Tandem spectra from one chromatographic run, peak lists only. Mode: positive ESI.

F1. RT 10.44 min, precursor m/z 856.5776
115.0769 7
235.1641 8
473.9815 7
474.3000 7
554.6307 7
569.0641 6
598.7274 8
636.4345 6
653.9810 6
685.3396 8
712.6914 6
745.5244 9
757.0121 6
769.5507 8
771.5425 8
773.0268 7
782.3223 11
789.9964 6
813.0488 8
840.0691 10
840.5758 9
840.8275 6
852.5711 7
853.0942 13
853.5799 20
853.8525 11
854.1134 12
854.5933 45
854.8368 19
856.5790 100

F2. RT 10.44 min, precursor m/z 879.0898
146.9016 38
208.9171 45
217.1019 100
220.9017 34
224.9648 48
283.2697 66
323.1454 51
429.2514 34
437.0361 45
495.3567 40
567.2263 42
728.5526 35
739.4266 40
742.9799 48
765.5090 37
791.3599 34
795.9852 35
797.0339 34
826.8618 55
840.0750 49
840.3576 43
840.5721 42
841.0898 60
846.6094 35
852.0844 49
855.6204 40
875.1183 46
875.2565 37
875.3005 40
875.5852 38
876.1920 43
877.1024 54

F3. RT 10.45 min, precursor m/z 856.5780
272.1810 15
285.8511 10
286.1880 12
293.7028 15
320.0600 10
324.2540 9
505.1553 10
523.8484 13
551.3781 12
618.4616 9
622.7582 9
628.4214 11
684.9121 10
726.1523 9
749.8447 10
777.0276 10
808.8270 13
840.5808 15
851.9338 13
853.2103 19
853.5334 17
853.5762 32
854.4540 10
854.5914 30
854.8425 39
854.9283 19
856.5883 100

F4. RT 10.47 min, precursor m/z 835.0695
99.1128 11
213.0844 13
264.1647 17
273.1930 16
307.0437 10
321.2925 12
327.1389 11
363.9111 12
365.7406 10
380.2486 21
402.9449 13
407.8777 12
409.2558 10
461.2347 13
467.8024 11
496.3122 13
555.8957 15
583.9042 12
667.4604 14
670.4691 22
671.4585 11
699.5019 10
728.4957 27
731.1812 11
745.1631 14
771.8184 17
797.8179 10
798.0477 18
809.8962 11
825.9019 12
831.5523 39
832.0607 22
833.0915 22
833.5523 16
835.0674 100

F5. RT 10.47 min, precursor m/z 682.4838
160.0008 15
175.1235 15
237.1112 18
295.1181 15
307.1521 18
365.1719 17
383.7530 20
439.2135 16
443.1429 16
446.2758 15
470.2620 27
515.4630 24
548.8740 23
585.5797 15
588.9850 18
597.2979 16
615.5644 17
621.3068 16
652.4690 26
664.6519 22
665.6614 15
679.4598 24
680.4773 95
680.7156 48
680.9658 100

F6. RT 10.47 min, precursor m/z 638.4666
147.9889 11
155.1057 10
169.1895 32
172.9837 10
232.9786 10
237.0416 14
241.2580 12
270.9784 18
275.9349 15
291.1969 24
293.1448 14
310.1267 9
317.0996 11
337.7973 15
345.1842 10
353.1934 19
379.2391 20
402.2849 11
406.2622 10
470.9547 9
499.3687 12
504.3003 10
519.4132 9
543.3030 12
575.2858 15
575.4105 14
594.9927 20
609.4483 13
628.4776 12
635.9345 13
636.9409 54
638.4688 100

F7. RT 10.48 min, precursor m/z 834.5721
99.0782 6
173.0817 9
251.8141 8
312.1879 8
325.2185 8
367.0568 10
379.9993 8
388.2804 8
394.7722 9
441.9556 7
454.9585 10
466.2889 6
474.3074 6
552.3826 8
640.4315 7
667.4606 7
728.0191 8
745.2674 7
755.9872 7
795.5554 8
796.8045 17
821.8972 7
831.0809 7
831.6443 8
831.8914 8
832.0706 9
832.1129 9
832.5779 14
832.6309 10
832.7170 7
834.5684 100

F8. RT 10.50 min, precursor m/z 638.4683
127.1446 7
134.9987 5
147.0040 4
172.0302 7
185.1060 4
218.9194 4
222.1029 6
265.1011 5
270.2137 4
271.1390 5
297.1341 5
299.1288 4
347.1722 5
393.3360 5
400.9842 6
406.3268 5
407.0573 5
447.2987 7
473.2321 5
485.1409 5
560.7831 5
583.3837 7
599.7576 7
609.9512 5
613.4453 6
619.0875 7
629.0703 5
635.3352 9
635.5695 5
635.9734 4
636.4528 5
636.7656 7
636.9133 7
636.9595 7
638.4676 100

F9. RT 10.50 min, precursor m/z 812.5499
80.9490 15
117.0781 10
173.0822 11
253.1033 8
297.2271 8
333.2012 8
401.7612 9
409.7723 12
476.1630 10
476.9916 10
554.8699 8
563.3771 9
579.2171 11
616.4434 11
692.3981 9
758.0075 8
775.5676 9
779.1381 11
787.0492 8
796.7831 10
797.0632 9
808.5621 11
809.5295 12
809.5802 8
810.0681 12
810.2777 10
810.3813 8
810.4794 10
810.5950 8
810.7203 11
811.0466 38
812.5485 100
